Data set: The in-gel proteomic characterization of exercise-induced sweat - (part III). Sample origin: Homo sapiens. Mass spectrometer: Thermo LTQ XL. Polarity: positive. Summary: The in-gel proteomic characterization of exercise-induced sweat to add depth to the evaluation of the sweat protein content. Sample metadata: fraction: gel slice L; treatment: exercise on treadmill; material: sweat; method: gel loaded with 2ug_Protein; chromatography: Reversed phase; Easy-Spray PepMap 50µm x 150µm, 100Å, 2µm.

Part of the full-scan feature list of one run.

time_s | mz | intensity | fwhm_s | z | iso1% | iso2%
3206 | 1228.192 | 5.7e3 | 84 | - | - | -
3206 | 909.975 | 5.0e3 | 70 | - | - | -
3206 | 1211.293 | 4.5e3 | 39 | - | - | -
3206 | 1008.522 | 3.6e3 | 24 | - | - | -
3212 | 777.550 | 1.9e4 | 49 | - | - | -
3212 | 1105.774 | 1.7e4 | 78 | - | - | -
3212 | 1209.522 | 7.2e3 | 68 | - | - | -
3212 | 1009.341 | 7.1e3 | 33 | - | - | -
3212 | 779.551 | 6.8e3 | 63 | - | - | -
3212 | 924.477 | 6.0e3 | 57 | - | - | -
3212 | 1233.638 | 5.9e3 | 65 | - | - | -
3212 | 828.817 | 5.4e3 | 60 | - | - | -
3212 | 984.870 | 5.2e3 | 45 | - | - | -
3212 | 840.977 | 4.7e3 | 60 | - | - | -
3212 | 922.063 | 4.7e3 | 54 | - | - | -
3212 | 578.125 | 4.4e3 | 542 | - | - | -
3212 | 400.984 | 4.3e3 | 432 | - | - | -
3212 | 841.824 | 4.3e3 | 61 | - | - | -
3212 | 923.479 | 4.2e3 | 46 | - | - | -
3218 | 777.765 | 3.0e4 | 111 | 1 | 25 | -
3218 | 1107.074 | 2.0e4 | 33 | 1 | 24 | -
3218 | 838.747 | 1.3e4 | 41 | - | - | -
3218 | 1108.673 | 7.8e3 | 62 | - | - | -
3218 | 1209.631 | 7.1e3 | 98 | - | - | -
3218 | 852.599 | 4.6e3 | 63 | - | - | -
3218 | 1107.973 | 4.6e3 | 60 | - | - | -
3218 | 1009.797 | 4.6e3 | 63 | - | - | -
3226 | 921.897 | 9.8e3 | 62 | - | - | -
3226 | 446.118 | 7.0e3 | 651 | - | - | -
3226 | 908.976 | 6.0e3 | 41 | - | - | -
3226 | 905.723 | 4.5e3 | 36 | - | - | -
3226 | 352.237 | 3.3e3 | 125 | - | - | -
3226 | 373.097 | 2.8e3 | 115 | - | - | -
3226 | 798.373 | 2.5e3 | 49 | - | - | -
3234 | 1208.964 | 5.8e3 | 107 | - | - | -
3234 | 930.649 | 3.5e3 | 43 | - | - | -
3242 | 1007.977 | 1.1e4 | 69 | - | - | -
3242 | 1105.873 | 1.1e4 | 101 | - | - | -
3242 | 897.884 | 7.1e3 | 71 | - | - | -
3242 | 925.397 | 6.3e3 | 151 | - | - | -
3242 | 908.892 | 6.2e3 | 82 | - | - | -
3242 | 1005.705 | 5.5e3 | 82 | - | - | -
3242 | 1110.074 | 4.5e3 | 49 | - | - | -
3242 | 992.246 | 4.1e3 | 55 | - | - | -
3242 | 563.073 | 3.0e3 | 274 | - | - | -
3250 | 1005.431 | 1.4e4 | 43 | - | - | -
3250 | 778.836 | 8.6e3 | 75 | - | - | -
3250 | 904.387 | 4.6e3 | 68 | - | - | -
3250 | 956.941 | 3.5e3 | 101 | - | - | -
3256 | 1088.771 | 1.6e4 | 19 | - | - | -
3256 | 1233.524 | 8.1e3 | 32 | - | - | -
3256 | 725.848 | 8.0e3 | 75 | - | - | -
3256 | 778.196 | 7.9e3 | 67 | - | - | -
3256 | 840.055 | 7.6e3 | 32 | 1 | 68 | -
3256 | 908.725 | 6.9e3 | 63 | - | - | -
3256 | 791.481 | 4.7e3 | 80 | - | - | -
3261 | 1230.749 | 1.6e4 | 109 | - | - | -
3261 | 446.144 | 1.1e4 | 52 | - | - | -
3261 | 907.641 | 1.1e4 | 99 | - | - | -
3261 | 908.643 | 1.0e4 | 47 | - | - | -
3261 | 504.105 | 9.8e3 | 746 | - | - | -
3261 | 726.049 | 7.5e3 | 75 | - | - | -
3261 | 1360.336 | 7.4e3 | 96 | - | - | -
3261 | 939.158 | 4.4e3 | 40 | - | - | -
3261 | 969.959 | 3.9e3 | 54 | - | - | -
3261 | 452.162 | 3.6e3 | 68 | - | - | -
3266 | 416.035 | 8.4e3 | 281 | - | - | -
3266 | 434.158 | 5.3e3 | 61 | - | - | -
3266 | 1105.473 | 4.8e3 | 44 | - | - | -
3266 | 779.909 | 4.2e3 | 67 | - | - | -
3266 | 1196.846 | 3.3e3 | 90 | - | - | -
3272 | 1007.249 | 9.3e3 | 150 | - | - | -
3272 | 1228.415 | 8.6e3 | 129 | - | - | -
3272 | 726.115 | 6.7e3 | 51 | - | - | -
3272 | 1381.840 | 6.5e3 | 51 | - | - | -
3272 | 927.482 | 6.3e3 | 31 | - | - | -
3272 | 853.439 | 3.3e3 | 44 | - | - | -
3276 | 1006.520 | 1.3e4 | 112 | - | - | -
3276 | 577.124 | 9.2e3 | 682 | - | - | -
3276 | 850.828 | 7.5e3 | 66 | - | - | -
3276 | 990.972 | 7.2e3 | 32 | - | - | -
3276 | 853.367 | 6.6e3 | 25 | - | - | -
3276 | 1384.591 | 6.4e3 | 98 | - | - | -
3276 | 919.482 | 3.5e3 | 40 | - | - | -
3276 | 401.165 | 3.2e3 | 37 | - | - | -
3281 | 1007.068 | 2.1e4 | 58 | - | - | -
3281 | 838.670 | 1.8e4 | 35 | 1 | 50 | -
3281 | 979.328 | 1.2e4 | 68 | - | - | -
3281 | 412.184 | 4.3e3 | 21 | - | - | -
3281 | 1077.460 | 3.4e3 | 51 | - | - | -
3286 | 777.693 | 2.5e4 | 97 | - | - | -
3286 | 908.475 | 1.4e4 | 37 | - | - | -
3286 | 1008.339 | 8.4e3 | 52 | 1 | 56 | -
3286 | 924.229 | 6.0e3 | 44 | - | - | -
3286 | 1005.160 | 5.3e3 | 35 | - | - | -
3286 | 991.244 | 4.9e3 | 59 | - | - | -
3286 | 778.268 | 4.9e3 | 75 | - | - | -
3286 | 434.881 | 3.9e3 | 37 | - | - | -
3286 | 888.882 | 3.2e3 | 44 | - | - | -
3286 | 824.443 | 2.4e3 | 109 | - | - | -
3293 | 1108.772 | 8.7e3 | 159 | - | - | -
3293 | 1228.304 | 8.4e3 | 154 | - | - | -
3293 | 840.977 | 8.0e3 | 39 | - | - | -
3293 | 519.137 | 7.9e3 | 681 | - | - | -
3293 | 1088.168 | 7.8e3 | 74 | - | - | -
3302 | 989.974 | 1.3e4 | 52 | - | - | -
3302 | 854.211 | 5.4e3 | 79 | - | - | -
3302 | 923.481 | 5.1e3 | 44 | - | - | -
3302 | 428.890 | 4.9e3 | 573 | - | - | -
3309 | 1105.672 | 1.2e4 | 121 | - | - | -
3309 | 909.893 | 1.0e4 | 73 | - | - | -
3309 | 921.562 | 9.6e3 | 208 | - | - | -
3309 | 1232.415 | 6.9e3 | 90 | - | - | -
3309 | 1088.770 | 6.5e3 | 31 | - | - | -
3309 | 987.873 | 5.0e3 | 39 | - | - | -
3309 | 1360.585 | 3.7e3 | 106 | - | - | -
3317 | 989.427 | 1.7e4 | 127 | - | - | -
3317 | 851.904 | 1.3e4 | 47 | - | - | -
3317 | 851.980 | 1.1e4 | 74 | - | - | -
3317 | 1007.885 | 6.8e3 | 39 | - | - | -
3317 | 909.724 | 6.4e3 | 128 | - | - | -
3317 | 840.208 | 5.5e3 | 78 | - | - | -
3317 | 1229.083 | 4.2e3 | 38 | - | - | -
3317 | 909.309 | 4.2e3 | 45 | 3 | 168 | -
3317 | 851.751 | 3.8e3 | 99 | - | - | -
3317 | 776.406 | 3.7e3 | 82 | - | - | -
3325 | 1228.748 | 8.9e3 | 136 | - | - | -
3325 | 897.802 | 5.9e3 | 136 | - | - | -
3325 | 839.593 | 5.8e3 | 46 | - | - | -
3325 | 839.823 | 4.7e3 | 65 | - | - | -
3325 | 925.315 | 3.9e3 | 31 | - | - | -
3325 | 1110.572 | 3.9e3 | 60 | - | - | -
3325 | 651.143 | 3.3e3 | 167 | - | - | -
3325 | 798.371 | 3.2e3 | 90 | - | - | -
3332 | 1109.074 | 8.1e3 | 68 | - | - | -
3332 | 908.643 | 7.6e3 | 168 | - | - | -
3332 | 909.560 | 7.1e3 | 81 | - | - | -
3332 | 725.915 | 6.9e3 | 77 | - | - | -
3332 | 979.510 | 6.5e3 | 90 | - | - | -
3332 | 821.351 | 3.8e3 | 45 | - | - | -
3332 | 905.889 | 3.5e3 | 47 | - | - | -
3332 | 1232.528 | 2.9e3 | 65 | - | - | -
3340 | 1230.414 | 2.3e4 | 38 | - | - | -
3340 | 1382.088 | 6.5e3 | 188 | - | - | -
3347 | 353.247 | 3.2e4 | 19 | - | - | -
3347 | 424.304 | 1.9e4 | 19 | - | - | -
3347 | 1005.431 | 8.7e3 | 121 | - | - | -
3347 | 1232.303 | 7.1e3 | 109 | - | - | -
3347 | 991.153 | 6.6e3 | 128 | - | - | -
3347 | 978.962 | 6.2e3 | 67 | - | - | -
3347 | 1209.632 | 5.7e3 | 49 | - | - | -
3347 | 1232.191 | 5.4e3 | 103 | - | - | -
3347 | 848.902 | 4.3e3 | 65 | - | - | -
3347 | 352.238 | 3.3e3 | 160 | - | - | -
3354 | 908.391 | 1.4e4 | 30 | - | - | -
3354 | 1105.975 | 1.0e4 | 52 | - | - | -
3354 | 984.871 | 5.7e3 | 76 | - | - | -
3354 | 1107.976 | 4.8e3 | 45 | - | - | -
3354 | 924.564 | 4.0e3 | 30 | - | - | -
3354 | 985.070 | 3.7e3 | 60 | - | - | -
3354 | 815.210 | 2.6e3 | 53 | - | - | -
3359 | 1107.873 | 1.0e4 | 90 | - | - | -
3359 | 725.848 | 7.9e3 | 83 | - | - | -
3359 | 990.972 | 6.0e3 | 60 | - | - | -
3359 | 987.675 | 5.0e3 | 37 | - | - | -
3359 | 990.607 | 4.7e3 | 75 | - | - | -
3359 | 372.318 | 4.6e3 | 34 | - | - | -
3359 | 778.265 | 4.6e3 | 30 | - | - | -
3359 | 920.641 | 3.8e3 | 45 | - | - | -
3362 | 922.811 | 1.4e4 | 60 | - | - | -
3362 | 778.980 | 1.1e4 | 52 | - | - | -
3362 | 990.064 | 8.9e3 | 106 | 1 | 56 | -
3362 | 1231.749 | 8.8e3 | 110 | - | - | -
3362 | 1088.872 | 7.9e3 | 97 | - | - | -
3362 | 897.966 | 4.6e3 | 41 | - | - | -
3362 | 367.991 | 3.6e3 | 219 | - | - | -
3362 | 490.054 | 2.9e3 | 45 | - | - | -
3366 | 1228.525 | 8.7e3 | 149 | - | - | -
3366 | 990.882 | 7.4e3 | 91 | - | - | -
3366 | 840.056 | 4.7e3 | 45 | - | - | -
3366 | 927.817 | 4.2e3 | 38 | - | - | -
3369 | 777.908 | 3.1e4 | 59 | - | - | -
3369 | 907.476 | 1.8e4 | 48 | - | - | -
3369 | 1107.573 | 1.7e4 | 111 | - | - | -
3369 | 852.289 | 1.1e4 | 74 | 1 | 48 | -
3369 | 1007.340 | 9.4e3 | 204 | - | - | -
3369 | 1105.870 | 9.2e3 | 52 | - | - | -
3369 | 990.791 | 6.9e3 | 59 | - | - | -
3369 | 924.229 | 6.7e3 | 52 | - | - | -
3369 | 726.048 | 6.5e3 | 68 | - | - | -
3369 | 1008.068 | 6.3e3 | 103 | - | - | -
3369 | 1110.376 | 6.2e3 | 45 | - | - | -
3369 | 1233.305 | 5.0e3 | 63 | - | - | -
3377 | 777.622 | 1.8e4 | 85 | 2 | 57 | -
3377 | 837.902 | 1.4e4 | 60 | - | - | -
3377 | 430.887 | 8.2e3 | 642 | - | - | -
3377 | 505.102 | 7.1e3 | 672 | - | - | -
3377 | 979.057 | 6.8e3 | 95 | - | - | -
3377 | 1106.973 | 5.8e3 | 144 | - | - | -
3377 | 779.837 | 4.3e3 | 59 | - | - | -
3377 | 1385.837 | 4.3e3 | 75 | - | - | -
3377 | 924.396 | 4.2e3 | 91 | - | - | -
3384 | 1006.977 | 1.7e4 | 52 | - | - | -
3384 | 923.145 | 1.6e4 | 64 | - | - | -
3384 | 838.594 | 1.4e4 | 56 | - | - | -
3384 | 1228.859 | 1.2e4 | 41 | - | - | -
3384 | 921.727 | 8.9e3 | 38 | - | - | -
3384 | 1090.069 | 6.7e3 | 56 | - | - | -
3384 | 1106.175 | 6.0e3 | 33 | - | - | -
3384 | 821.430 | 5.8e3 | 41 | - | - | -
3384 | 911.224 | 3.2e3 | 83 | - | - | -
3384 | 780.907 | 3.0e3 | 63 | - | - | -
3392 | 1005.161 | 7.5e3 | 68 | - | - | -
3392 | 838.438 | 6.4e3 | 81 | - | - | -
3392 | 1088.970 | 5.3e3 | 68 | - | - | -
3399 | 838.669 | 1.1e4 | 64 | - | - | -
3399 | 989.245 | 7.1e3 | 90 | - | - | -
3399 | 838.132 | 6.5e3 | 56 | - | - | -
3399 | 839.748 | 6.4e3 | 75 | - | - | -
3399 | 839.825 | 6.1e3 | 30 | - | - | -
3399 | 369.121 | 6.0e3 | 171 | - | - | -
3399 | 1386.085 | 5.8e3 | 58 | - | - | -
3399 | 1009.793 | 5.3e3 | 43 | - | - | -
3399 | 924.312 | 4.0e3 | 61 | - | - | -
3399 | 1077.360 | 3.4e3 | 35 | - | - | -
3399 | 577.354 | 2.8e3 | 52 | - | - | -
3407 | 1383.714 | 1.2e4 | 63 | - | - | -
3407 | 1088.768 | 7.6e3 | 58 | - | - | -
3407 | 923.480 | 6.0e3 | 53 | - | - | -
3407 | 1007.978 | 5.3e3 | 77 | - | - | -
3407 | 955.938 | 4.9e3 | 52 | - | - | -
3407 | 779.909 | 4.5e3 | 62 | - | - | -
3407 | 483.932 | 4.4e3 | 136 | - | - | -
3407 | 908.807 | 4.3e3 | 69 | - | - | -
3407 | 424.895 | 3.3e3 | 76 | - | - | -
3414 | 558.419 | 2.8e4 | 53 | 1 | 32 | -
3414 | 686.467 | 1.9e4 | 20 | - | - | -
3414 | 777.693 | 1.6e4 | 69 | - | - | -
3414 | 908.308 | 9.2e3 | 73 | - | - | -
3414 | 838.516 | 8.3e3 | 72 | - | - | -
3414 | 1077.159 | 7.9e3 | 80 | - | - | -
3414 | 607.401 | 7.6e3 | 46 | - | - | -
3414 | 393.296 | 7.4e3 | 214 | - | - | -
3414 | 923.397 | 6.5e3 | 87 | - | - | -
3414 | 909.475 | 6.4e3 | 62 | - | - | -
3414 | 985.269 | 5.0e3 | 38 | - | - | -
3414 | 873.161 | 4.9e3 | 38 | - | - | -
3414 | 1382.465 | 4.9e3 | 69 | - | - | -
3414 | 970.504 | 3.8e3 | 38 | - | - | -
3414 | 405.916 | 3.2e3 | 39 | - | - | -
3422 | 989.426 | 1.1e4 | 69 | - | - | -
3422 | 1229.857 | 7.5e3 | 92 | - | - | -
3422 | 921.644 | 7.2e3 | 46 | - | - | -
3422 | 1384.589 | 5.7e3 | 66 | - | - | -
3422 | 413.265 | 3.3e3 | 115 | - | - | -
3422 | 585.419 | 2.9e3 | 37 | - | - | -
3427 | 837.824 | 1.2e4 | 39 | - | - | -
3427 | 851.826 | 8.1e3 | 59 | - | - | -
3427 | 1105.573 | 6.9e3 | 52 | - | - | -
3432 | 418.994 | 7.9e3 | 673 | - | - | -
3432 | 1233.418 | 5.7e3 | 22 | - | - | -
3432 | 909.726 | 5.6e3 | 39 | - | - | -
3432 | 1387.593 | 3.7e3 | 22 | - | - | -
3432 | 889.713 | 3.2e3 | 47 | - | - | -
3437 | 923.228 | 8.4e3 | 85 | - | - | -
3437 | 908.391 | 5.1e3 | 29 | - | - | -
3437 | 1385.965 | 5.0e3 | 69 | - | - | -
3437 | 579.120 | 2.9e3 | 39 | - | - | -
3443 | 1228.303 | 4.8e3 | 27 | - | - | -
3443 | 1088.168 | 4.6e3 | 92 | 2 | 169 | -
3443 | 1231.525 | 3.3e3 | 39 | - | - | -
3444 | 909.810 | 6.6e3 | 45 | - | - | -
3444 | 990.063 | 6.2e3 | 39 | - | - | -
3444 | 542.970 | 3.0e3 | 62 | - | - | -
3444 | 873.978 | 2.8e3 | 42 | - | - | -
3444 | 430.912 | 2.4e3 | 55 | - | - | -
3444 | 890.233 | 2.3e3 | 31 | - | - | -
3446 | 1088.369 | 6.1e3 | 92 | - | - | -
3446 | 909.561 | 5.1e3 | 18 | - | - | -
3446 | 921.815 | 4.6e3 | 22 | - | - | -
3453 | 987.474 | 5.5e3 | 63 | - | - | -
3453 | 778.835 | 4.8e3 | 24 | - | - | -
3453 | 777.479 | 4.2e3 | 42 | - | - | -
3453 | 1005.523 | 3.6e3 | 31 | - | - | -
3453 | 942.145 | 3.6e3 | 41 | - | - | -
3461 | 984.672 | 6.0e3 | 40 | - | - | -
3461 | 1417.629 | 5.8e3 | 67 | 2 | 112 | -
3461 | 985.070 | 4.0e3 | 62 | - | - | -
3461 | 373.097 | 2.5e3 | 42 | - | - | -
3469 | 708.620 | 7.1e3 | 31 | - | - | -
3469 | 1417.126 | 7.0e3 | 41 | 1 | 94 | -
3469 | 955.938 | 6.4e3 | 46 | 1 | 67 | -
3469 | 987.674 | 5.9e3 | 50 | - | - | -
3469 | 798.372 | 5.8e3 | 39 | - | - | -
3469 | 824.441 | 5.4e3 | 41 | 2 | 58 | -
3469 | 1069.527 | 4.3e3 | 33 | - | - | -
3469 | 945.822 | 3.7e3 | 49 | - | - | -
3469 | 897.440 | 3.3e3 | 42 | - | - | -
3469 | 930.483 | 2.5e3 | 45 | - | - | -
3477 | 561.359 | 3.4e4 | 38 | 1 | 23 | -
3477 | 704.872 | 2.5e4 | 60 | 2 | 67 | -
3477 | 704.620 | 1.8e4 | 48 | 2 | 117 | -
3477 | 678.860 | 1.1e4 | 46 | 2 | 62 | -
3477 | 708.871 | 6.5e3 | 53 | 2 | 55 | -
3477 | 712.249 | 5.6e3 | 49 | - | - | -
3477 | 1019.821 | 4.7e3 | 58 | - | - | -
3477 | 367.992 | 4.0e3 | 78 | - | - | -
3477 | 960.018 | 3.5e3 | 70 | 2 | 121 | -
3477 | 767.899 | 2.9e3 | 53 | - | - | -
3477 | 945.757 | 2.7e3 | 38 | - | - | -
3484 | 939.159 | 2.8e4 | 38 | 3 | 145 | -
3484 | 945.493 | 6.1e3 | 46 | - | - | -
3484 | 1019.488 | 5.9e3 | 48 | 1 | 69 | -
3484 | 944.490 | 4.0e3 | 65 | 3 | 261 | -
3484 | 1521.866 | 2.7e3 | 67 | - | - | -
3492 | 353.247 | 1.9e4 | 35 | - | - | -
3492 | 504.118 | 3.7e3 | 35 | - | - | -
3492 | 453.175 | 3.4e3 | 35 | - | - | -
3499 | 408.303 | 2.7e4 | 50 | - | - | -
3499 | 353.229 | 2.2e4 | 28 | - | - | -
3499 | 351.215 | 1.9e4 | 28 | - | - | -
3499 | 369.225 | 1.1e4 | 35 | - | - | -
3499 | 391.283 | 7.5e3 | 28 | - | - | -
3499 | 364.268 | 3.7e3 | 52 | - | - | -
3506 | 367.209 | 8.5e3 | 35 | - | - | -
3520 | 369.263 | 1.1e4 | 36 | - | - | -
3520 | 678.445 | 5.6e3 | 31 | - | - | -
3527 | 523.383 | 5.1e4 | 31 | 1 | 27 | -
3527 | 581.424 | 2.5e4 | 31 | - | - | -
3527 | 425.310 | 2.3e4 | 31 | - | - | -
3527 | 483.351 | 1.4e4 | 31 | - | - | -
3535 | 774.564 | 5.9e4 | 25 | 1 | 23 | -
3535 | 649.412 | 5.4e3 | 25 | - | - | -
3535 | 529.351 | 1.8e3 | 42 | - | - | -
3543 | 931.517 | 1.6e3 | 34 | - | - | -
3552 | 603.408 | 2.1e4 | 34 | - | - | -
3552 | 832.605 | 2.0e4 | 34 | - | - | -
3552 | 779.511 | 6.2e3 | 42 | - | - | -
3560 | 823.537 | 6.0e3 | 25 | - | - | -
3560 | 493.311 | 1.6e3 | 42 | - | - | -
3569 | 563.374 | 1.0e4 | 76 | 1 | 28 | 5
3569 | 619.401 | 6.9e3 | 76 | 1 | 41 | -
3569 | 661.448 | 3.1e3 | 25 | - | - | -
3577 | 621.416 | 5.3e4 | 68 | 1 | 35 | 8
3577 | 794.525 | 8.1e3 | 34 | - | - | -
3577 | 838.550 | 3.8e3 | 59 | - | - | -
3577 | 505.333 | 3.7e3 | 84 | - | - | -
3577 | 882.579 | 2.2e3 | 51 | - | - | -
3577 | 665.444 | 9.3e2 | 51 | - | - | -
3577 | 723.486 | 8.5e2 | 51 | - | - | -
3586 | 732.545 | 2.2e4 | 51 | 1 | 45 | -
3586 | 715.518 | 6.8e3 | 42 | - | - | -
3586 | 776.571 | 4.4e3 | 58 | - | - | -
3586 | 781.526 | 3.3e3 | 42 | - | - | -
3586 | 561.359 | 2.1e3 | 68 | 1 | 27 | -
3594 | 1080.796 | 6.4e4 | 25 | - | - | -
3594 | 1082.802 | 1.3e4 | 25 | - | - | -
3594 | 561.394 | 6.4e3 | 59 | - | - | -
3603 | 352.339 | 5.5e4 | 42 | 1 | 19 | 3
3603 | 639.627 | 1.2e4 | 34 | 1 | 52 | -
3611 | 381.279 | 1.7e4 | 58 | 1 | 23 | -
3611 | 397.274 | 4.6e3 | 42 | - | - | -
3611 | 383.294 | 3.3e3 | 33 | - | - | -
3611 | 643.586 | 3.2e3 | 33 | - | - | -
3611 | 708.487 | 3.1e3 | 42 | - | - | -
3611 | 441.296 | 2.6e3 | 49 | - | - | -
3611 | 475.377 | 2.0e3 | 50 | - | - | -
3611 | 752.514 | 1.9e3 | 42 | - | - | -
3611 | 447.291 | 1.8e3 | 67 | - | - | -
3611 | 355.266 | 1.7e3 | 50 | - | - | -
3611 | 429.263 | 1.4e3 | 25 | - | - | -
3611 | 660.613 | 1.4e3 | 33 | - | - | -
3611 | 357.281 | 1.3e3 | 33 | - | - | -
3611 | 379.263 | 1.2e3 | 49 | - | - | -
3611 | 429.281 | 9.2e2 | 34 | - | - | -
3611 | 864.624 | 8.5e2 | 34 | - | - | -
3620 | 620.435 | 4.1e3 | 41 | - | - | -
3620 | 664.461 | 3.7e3 | 41 | - | - | -
3620 | 531.142 | 2.8e3 | 42 | - | - | -
3620 | 371.162 | 2.8e3 | 33 | - | - | -
3620 | 411.121 | 2.7e3 | 42 | - | - | -
3620 | 907.987 | 2.6e3 | 50 | - | - | -
3620 | 576.409 | 2.4e3 | 33 | - | - | -
3620 | 607.173 | 2.4e3 | 42 | - | - | -
3620 | 440.266 | 1.7e3 | 33 | - | - | -
3620 | 365.284 | 1.7e3 | 49 | - | - | -
3636 | 1078.745 | 8.8e3 | 41 | - | - | -
3636 | 424.182 | 2.1e3 | 33 | - | - | -
3644 | 939.160 | 6.2e4 | 46 | 3 | 170 | -
3644 | 944.493 | 3.2e4 | 25 | 3 | 144 | -
3644 | 709.121 | 9.1e3 | 33 | - | - | -
3644 | 857.383 | 5.1e3 | 25 | - | - | -
3644 | 909.495 | 3.8e3 | 33 | - | - | -
3652 | 704.872 | 2.2e4 | 51 | - | - | -
3652 | 984.671 | 9.6e3 | 33 | - | - | -
3652 | 798.373 | 9.3e3 | 59 | - | - | -
3652 | 987.876 | 5.9e3 | 43 | - | - | -
3652 | 960.018 | 3.7e3 | 51 | 2 | 139 | -
3661 | 1113.181 | 6.4e3 | 50 | - | - | -
3661 | 1112.779 | 6.3e3 | 34 | - | - | -
